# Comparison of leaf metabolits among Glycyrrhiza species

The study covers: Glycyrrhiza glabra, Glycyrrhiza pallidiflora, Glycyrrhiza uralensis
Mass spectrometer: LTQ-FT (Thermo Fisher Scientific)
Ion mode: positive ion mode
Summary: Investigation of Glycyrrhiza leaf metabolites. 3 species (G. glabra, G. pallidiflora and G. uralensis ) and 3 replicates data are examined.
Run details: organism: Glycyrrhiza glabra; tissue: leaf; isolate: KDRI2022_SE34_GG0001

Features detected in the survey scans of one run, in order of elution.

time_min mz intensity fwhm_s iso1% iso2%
42.25 260.100 6.9e4 8 - -
42.25 398.241 3.4e4 4 - -
42.27 399.216 1.3e5 6 11 -
42.27 339.123 1.1e5 9 27 -
42.27 259.094 9.0e4 10 25 -
42.27 381.206 6.5e4 8 28 -
42.27 331.153 2.8e4 4 - -
42.27 325.143 2.8e4 13 - -
42.27 339.115 2.6e4 9 28 -
42.32 331.154 6.5e4 8 - -
42.32 417.210 4.7e4 4 - -
42.32 383.103 3.5e4 11 30 -
42.34 895.504 9.0e4 16 60 -
42.34 421.150 7.6e4 8 29 -
42.34 235.181 6.1e4 19 - -
42.34 385.128 5.3e4 9 - -
42.34 399.206 5.0e4 8 19 -
42.34 421.168 4.7e4 8 - -
42.34 437.136 3.3e4 7 - -
42.34 609.256 3.2e4 16 - -
42.34 343.154 3.2e4 6 - -
42.34 653.275 3.1e4 20 - -
42.34 725.369 3.1e4 8 - -
42.34 377.042 2.8e4 12 - -
42.34 385.165 2.8e4 9 - -
42.36 339.159 1.2e5 9 20 -
42.36 811.409 7.8e4 9 39 -
42.36 416.195 7.0e4 9 - -
42.36 806.455 6.8e4 9 37 -
42.36 399.181 5.8e4 8 - -
42.36 416.203 4.9e4 9 - -
42.36 297.149 3.9e4 8 - -
42.38 491.301 4.2e4 7 - -
42.38 806.441 3.2e4 7 23 -
42.40 890.549 8.0e4 13 48 -
42.40 235.181 6.6e4 9 - -
42.40 699.281 6.5e4 13 30 -
42.40 948.518 4.9e4 7 46 -
42.40 309.998 4.7e4 24 - -
42.40 531.293 3.9e4 11 38 -
42.43 810.416 6.6e4 19 105 -
42.43 767.344 6.0e4 10 43 -
42.43 380.032 4.3e4 15 - -
42.43 409.162 4.0e4 8 - -
42.43 404.207 3.4e4 10 - -
42.45 599.410 5.0e4 10 62 -
42.45 235.177 3.2e4 27 - -
42.47 937.480 4.0e4 10 42 -
42.47 380.194 3.3e4 5 - -
42.47 963.391 2.6e4 7 57 -
42.50 379.181 4.2e4 10 - -
42.50 379.188 3.2e4 14 - -
42.52 299.055 8.5e4 10 20 -
42.52 709.229 4.7e4 7 - -
42.52 1031.486 2.7e4 7 - -
42.54 325.143 2.7e4 15 - -
42.57 779.307 3.8e4 8 68 -
42.57 299.049 2.6e4 10 - -
42.63 407.174 9.0e4 10 34 -
42.63 212.595 8.3e4 11 30 -
42.63 299.085 5.4e4 11 26 -
42.63 415.212 4.6e4 12 35 -
42.63 351.123 4.5e4 10 - -
42.63 505.186 3.9e4 11 38 -
42.63 212.599 3.1e4 14 - -
42.63 705.271 2.9e4 11 - -
42.66 212.598 7.8e4 5 25 -
42.66 407.191 5.8e4 11 - -
42.66 212.593 3.7e4 11 - -
42.66 212.594 3.4e4 8 - -
42.68 299.089 4.0e4 11 - -
42.70 435.177 3.0e4 4 - -
42.73 923.501 1.4e5 10 51 -
42.73 308.001 6.2e4 36 - -
42.73 416.243 5.3e4 8 - -
42.73 456.238 4.3e4 6 - -
42.73 945.484 3.3e4 8 - -
42.73 432.238 3.2e4 9 - -
42.73 923.481 2.8e4 10 - -
42.75 325.144 8.6e4 7 - -
42.75 779.420 7.9e4 18 - -
42.75 441.227 5.2e4 18 - -
42.75 430.222 4.7e4 7 - -
42.75 403.188 4.4e4 8 - -
42.75 271.188 3.3e4 23 - -
42.75 398.233 3.1e4 9 - -
42.75 455.206 3.0e4 8 - -
42.75 365.211 2.8e4 12 - -
42.75 761.367 2.8e4 5 - -
42.75 609.257 2.7e4 17 - -
42.77 637.280 3.5e4 8 - -
42.77 416.206 3.1e4 8 - -
42.79 299.055 3.9e4 6 - -
42.79 298.101 3.5e4 13 - -
42.79 458.240 2.9e4 15 - -
42.79 458.249 2.7e4 17 - -
42.81 458.254 1.4e5 18 30 -
42.81 257.072 8.4e4 7 - -
42.81 430.259 6.2e4 7 - -
42.81 413.232 6.2e4 10 - -
42.81 273.112 4.3e4 10 - -
42.81 395.222 3.5e4 16 - -
42.83 463.195 7.9e4 15 24 -
42.83 610.285 7.3e4 18 - -
42.83 463.204 6.9e4 15 22 -
42.83 435.214 5.0e4 11 - -
42.83 309.998 4.3e4 29 - -
42.83 911.499 3.1e4 16 - -
42.83 231.605 2.7e4 7 - -
42.83 777.403 2.6e4 10 - -
42.83 359.763 2.6e4 11 - -
42.85 329.172 3.8e4 13 - -
42.85 298.105 2.7e4 13 - -
42.87 371.113 1.0e5 9 - -
42.87 505.256 5.3e4 6 - -
42.87 353.102 4.9e4 6 - -
42.87 435.165 4.5e4 14 - -
42.87 1023.552 3.2e4 10 - -
42.87 330.178 3.1e4 7 - -
42.87 1101.697 3.0e4 40 - -
42.92 397.118 1.0e5 6 - -
42.92 430.223 8.9e4 11 46 -
42.92 653.275 8.8e4 9 48 -
42.92 376.035 3.8e4 8 - -
42.92 323.128 3.5e4 6 - -
42.92 669.269 3.4e4 9 - -
42.92 380.032 3.3e4 13 - -
42.92 463.174 3.0e4 10 - -
42.94 810.416 6.9e4 11 79 -
42.94 441.191 6.3e4 10 - -
42.96 421.162 1.1e5 14 - -
42.98 695.250 2.8e4 16 - -
43.00 765.349 5.6e4 8 - -
43.02 447.209 1.0e5 25 - -
43.02 463.188 8.5e4 20 27 -
43.02 765.325 6.4e4 9 46 -
43.02 365.211 3.6e4 8 - -
43.02 871.422 2.8e4 12 - -
43.04 407.210 1.4e5 10 33 -
43.04 447.201 1.1e5 24 28 -
43.04 352.163 9.6e4 12 - -
43.04 831.449 8.6e4 8 60 -
43.04 407.228 8.1e4 9 - -
43.04 747.354 7.9e4 7 - -
43.04 866.435 6.3e4 10 72 -
43.04 309.142 4.0e4 14 - -
43.04 380.032 3.6e4 7 - -
43.04 411.215 3.6e4 12 - -
43.04 406.715 3.5e4 7 - -
43.04 871.390 3.2e4 13 78 -
43.04 339.159 3.0e4 6 - -
43.04 424.730 2.7e4 7 - -
43.07 849.441 1.4e5 9 53 18
43.07 351.151 6.8e4 12 26 -
43.07 416.207 6.3e4 18 - -
43.07 406.707 6.1e4 7 - -
43.07 221.126 5.9e4 12 37 -
43.07 701.312 4.6e4 8 - -
43.07 757.336 4.4e4 8 54 -
43.07 221.130 3.4e4 12 - -
43.07 406.718 3.3e4 8 - -
43.07 848.476 2.8e4 5 - -
43.07 424.726 2.8e4 7 - -
43.09 866.469 6.2e4 10 73 34
43.09 683.286 3.4e4 16 67 -
43.09 448.248 2.7e4 9 - -
43.11 437.233 9.4e4 8 25 -
43.11 444.266 6.5e4 13 - -
43.11 422.165 4.9e4 7 - -
43.11 343.154 4.1e4 7 - -
43.11 351.156 4.0e4 14 - -
43.11 412.220 3.5e4 8 - -
43.11 896.497 3.4e4 9 60 -
43.11 365.211 2.9e4 12 - -
43.11 448.213 2.8e4 24 - -
43.13 309.150 6.7e4 4 - -
43.13 853.405 6.0e4 9 63 -
43.13 853.436 5.8e4 9 63 -
43.13 679.260 5.7e4 8 60 -
43.15 411.217 1.4e5 9 21 -
43.15 472.270 1.2e5 12 31 -
43.15 779.344 1.1e5 8 32 -
43.15 1033.507 7.2e4 16 52 -
43.15 421.150 6.8e4 8 30 -
43.15 477.225 6.1e4 9 34 -
43.15 845.388 5.5e4 8 76 -
43.15 271.058 5.5e4 10 22 -
43.15 379.191 4.7e4 8 - -
43.15 399.181 4.4e4 7 - -
43.15 875.436 4.1e4 7 - -
43.15 416.195 3.5e4 7 - -
43.15 437.137 3.2e4 8 - -
43.15 411.206 2.7e4 9 - -
43.17 255.061 1.4e5 10 - -
43.17 1124.683 1.2e5 43 - -
43.17 255.063 7.9e4 9 - -
43.17 695.286 7.8e4 10 48 -
43.17 271.055 7.2e4 8 17 -
43.17 355.109 6.8e4 11 21 -
43.17 255.067 6.3e4 8 - -
43.17 463.210 6.1e4 12 - -
43.17 709.301 4.8e4 9 - -
43.17 352.164 3.3e4 12 - -
43.20 425.232 5.1e4 7 26 -
43.20 355.114 4.6e4 5 - -
43.20 430.257 4.1e4 12 - -
43.22 235.179 3.2e4 42 - -
43.24 308.001 8.6e4 17 - -
43.24 309.998 5.2e4 28 - -
43.24 380.032 5.1e4 9 - -
43.24 369.133 4.7e4 5 - -
43.24 299.055 3.7e4 8 - -
43.26 378.035 1.2e5 29 - -
43.26 425.233 5.4e4 5 25 -
43.28 413.221 5.7e4 9 23 -
43.28 430.246 4.7e4 11 29 -
43.28 1125.686 4.4e4 30 - -
43.28 413.228 4.1e4 9 - -
43.28 725.370 3.7e4 22 - -
43.28 435.214 3.7e4 15 - -
43.31 842.468 2.5e4 8 52 -
43.33 369.133 6.2e4 8 - -
43.33 286.077 4.3e4 15 29 -
43.33 357.133 3.1e4 5 - -
43.35 421.201 4.0e4 9 37 -
43.37 383.222 5.6e4 8 29 -
43.37 430.222 3.2e4 8 - -
43.37 1039.547 3.0e4 25 58 -
43.40 763.425 1.0e5 15 50 -
43.40 610.285 7.2e4 32 - -
43.40 235.181 6.6e4 27 - -
43.40 758.470 4.7e4 13 65 -
43.40 1034.591 2.6e4 22 - -
43.42 435.178 7.7e4 5 - -
43.42 810.416 6.3e4 29 - -
43.42 721.338 4.4e4 13 42 -
43.42 427.139 4.1e4 9 - -
43.42 380.032 4.1e4 31 - -
43.42 357.134 2.5e4 5 - -
43.44 371.140 1.3e5 9 20 -
43.44 458.254 9.8e4 11 27 -
43.44 383.222 8.5e4 7 - -
43.44 653.275 7.7e4 18 39 -
43.44 463.210 7.1e4 12 26 -
43.44 271.060 4.8e4 11 - -
43.44 257.079 3.8e4 15 - -
43.44 767.381 3.8e4 9 57 -
43.44 376.029 3.1e4 19 - -
43.44 611.192 2.6e4 11 - -
43.44 1055.542 2.6e4 11 - -
43.46 376.038 1.3e5 8 23 87
43.46 779.380 3.1e4 15 58 -
43.51 430.223 1.1e5 11 28 -
43.51 435.178 9.7e4 9 22 -
43.51 529.277 8.7e4 11 40 -
43.51 287.092 7.2e4 8 25 -
43.51 441.227 4.2e4 13 - -
43.51 755.344 3.5e4 7 - -
43.51 489.285 3.4e4 11 - -
43.51 524.322 3.0e4 8 - -
43.53 779.420 1.4e5 16 49 -
43.53 365.209 5.9e4 12 - -
43.53 655.291 4.0e4 8 - -
43.53 696.417 3.7e4 8 - -
43.53 774.450 3.6e4 14 - -
43.53 858.558 3.6e4 11 - -
43.53 701.373 3.6e4 8 28 -
43.53 505.256 2.5e4 5 - -
43.55 426.234 3.9e4 7 - -
43.57 395.222 7.8e4 9 - -
43.57 366.214 5.1e4 8 - -
43.57 779.405 4.4e4 15 31 -
43.59 365.202 5.6e4 9 21 -
43.59 309.149 5.5e4 9 - -
43.59 864.518 2.6e4 23 - -
43.59 425.238 2.6e4 11 - -
43.62 363.196 1.0e5 8 - -
43.62 425.220 7.2e4 9 29 -
43.62 425.228 5.4e4 9 - -
43.62 364.199 4.4e4 9 - -
43.62 365.216 3.0e4 8 - -
43.67 472.269 8.7e4 5 - -
43.67 395.211 4.7e4 11 23 -
43.69 477.225 1.2e5 11 27 -
43.69 315.084 1.2e5 10 13 -
43.69 437.233 7.6e4 13 - -
43.69 339.159 6.6e4 11 24 -
43.69 795.451 3.4e4 19 44 -
43.69 441.191 2.9e4 5 - -
43.69 309.998 2.7e4 8 - -
43.71 531.275 8.6e4 9 39 -
43.71 863.514 6.9e4 20 - -
43.71 421.162 5.8e4 5 - -
43.71 341.173 3.2e4 10 - -
43.73 667.349 8.6e4 8 44 -
43.73 548.301 7.1e4 9 37 -
43.73 493.220 6.9e4 12 29 -
43.73 473.273 3.2e4 9 - -
43.75 372.154 3.7e4 5 - -
43.77 795.415 8.0e4 13 28 -
43.77 916.528 6.5e4 8 45 -
43.77 455.243 2.8e4 8 - -
43.79 376.038 1.1e5 27 19 7
43.79 921.484 9.7e4 9 49 -
43.79 416.195 9.0e4 8 19 -
43.79 790.460 7.3e4 10 33 -
43.79 811.447 6.5e4 12 37 -
43.79 416.203 6.1e4 8 18 -
43.79 358.202 5.8e4 9 - -
43.79 399.181 5.5e4 8 - -
43.79 421.150 4.5e4 8 24 -
43.79 308.001 4.3e4 8 - -
43.79 309.998 4.1e4 20 - -
43.79 1125.686 3.9e4 12 - -
43.79 775.425 3.9e4 9 - -
43.79 429.285 3.8e4 8 28 -
43.79 806.491 3.6e4 9 - -
43.79 342.178 3.6e4 7 - -
43.79 437.136 3.5e4 9 - -
43.79 373.164 2.7e4 7 - -
43.79 357.170 2.7e4 8 - -
43.82 653.275 8.5e4 9 36 -
43.82 874.555 7.6e4 11 50 -
43.82 879.509 7.4e4 16 44 -
43.84 684.396 9.9e4 8 38 -
43.84 932.523 8.6e4 7 47 -
43.84 937.478 7.9e4 8 50 17
43.84 394.209 5.3e4 5 - -
43.84 329.175 3.8e4 5 - -
43.84 709.432 3.1e4 5 - -
43.84 689.320 2.6e4 8 63 -
43.84 559.289 2.5e4 9 - -
43.86 315.123 8.2e4 4 - -
43.86 649.359 6.9e4 8 46 -
43.86 259.096 2.8e4 5 - -
43.88 337.143 3.3e4 5 - -
43.88 451.284 3.2e4 7 - -
43.91 343.153 1.3e5 7 30 -
43.91 259.097 6.2e4 9 - -
43.91 323.127 6.0e4 5 - -
43.91 763.333 2.7e4 12 - -
43.93 327.152 1.2e5 10 25 -
43.93 388.202 1.1e5 16 15 -
43.93 763.347 9.6e4 11 48 -
43.93 371.176 9.3e4 12 24 -
43.93 327.156 7.7e4 10 - -
43.93 273.112 6.9e4 13 - -
43.93 782.464 6.3e4 10 50 20
43.93 329.175 4.9e4 29 - -
43.93 784.912 3.7e4 7 - -
43.93 721.338 2.8e4 13 - -
43.93 758.391 2.6e4 13 63 -
43.95 323.128 1.2e5 5 26 -
43.95 393.202 1.2e5 12 - -
43.95 753.401 6.5e4 10 45 -
43.95 259.097 4.5e4 8 - -
43.95 271.097 3.7e4 10 - -
43.97 413.232 3.7e4 5 - -
43.99 323.121 3.4e4 9 22 -
43.99 709.374 2.6e4 15 - -
44.04 323.128 1.2e5 11 - -
44.04 423.168 4.2e4 11 29 -
44.04 355.119 4.0e4 4 - -
44.06 308.001 5.6e4 5 - -
44.08 355.118 8.0e4 8 25 -
44.08 407.185 6.9e4 5 30 -
44.10 376.038 1.1e5 8 - -
44.10 413.233 1.1e5 12 23 -
44.10 895.505 4.0e4 14 - -
44.10 380.032 3.5e4 8 - -
44.10 413.221 2.6e4 13 28 -
44.13 789.404 3.4e4 10 36 -
44.17 235.180 6.7e4 18 - -
44.17 308.001 6.6e4 11 - -
44.17 810.416 6.2e4 24 82 -
44.17 695.286 4.6e4 27 40 -
44.17 257.082 4.5e4 5 - -
44.17 737.333 2.6e4 27 - -
44.17 430.259 2.5e4 7 - -
44.19 376.038 1.1e5 8 23 88
44.19 725.370 4.5e4 14 31 -
44.19 742.396 4.0e4 15 47 -
44.22 383.227 1.2e5 8 - -
44.22 782.464 5.0e4 8 31 -
44.22 309.998 5.0e4 28 - -
44.22 235.181 4.6e4 6 - -
44.22 767.344 3.6e4 14 - -
44.22 609.256 2.9e4 27 - -
44.24 431.311 2.7e4 16 - -
44.26 761.409 2.5e4 12 - -
44.28 380.032 3.6e4 11 27 -
44.28 739.385 3.4e4 13 49 -
44.31 653.275 9.9e4 15 38 -
44.31 341.131 8.9e4 9 24 -
44.31 341.135 5.9e4 11 - -
44.31 775.425 5.4e4 9 40 -
44.31 861.499 5.3e4 17 44 -
44.31 756.412 3.8e4 12 55 -
44.31 442.259 3.0e4 8 - -
44.31 777.404 2.8e4 13 - -
